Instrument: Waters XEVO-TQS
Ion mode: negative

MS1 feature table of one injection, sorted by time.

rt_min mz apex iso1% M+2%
8.70 77.136 2.8e6 - -
8.70 119.148 2.7e6 - -
8.70 340.713 2.5e6 - -
8.70 233.778 2.3e6 - -
8.70 172.174 1.9e6 - -
8.70 156.676 1.9e6 - -
8.70 362.227 1.6e6 - -
8.70 168.203 1.5e6 - -
8.70 214.567 1.5e6 - -
8.70 196.124 1.4e6 - -
8.70 76.751 1.4e6 - -
8.70 235.378 1.3e6 - -
8.73 94.684 4.6e6 - -
8.73 94.748 4.4e6 - -
8.73 58.370 4.3e6 - -
8.73 116.523 4.1e6 - -
8.73 94.812 4.0e6 - -
8.73 117.227 3.9e6 - -
8.73 58.306 3.1e6 - -
8.73 273.671 2.7e6 - -
8.73 163.144 2.4e6 - -
8.73 234.482 2.0e6 - -
8.73 61.765 2.0e6 - -
8.73 233.970 1.6e6 - -
8.73 336.935 1.5e6 - -
8.73 196.636 1.5e6 - -
8.73 244.664 1.5e6 - -
8.73 254.973 1.4e6 - -
8.73 264.450 1.4e6 - -
8.73 59.972 1.4e6 - -
8.73 341.353 1.2e6 - -
8.73 170.573 1.1e6 - -
8.73 293.778 1.1e6 - -
8.73 264.066 9.6e5 - -
8.73 273.351 7.9e5 - -
8.77 195.292 4.4e6 - -
8.77 174.415 3.3e6 - -
8.77 255.229 2.9e6 - -
8.77 217.256 2.6e6 - -
8.77 233.906 2.4e6 - -
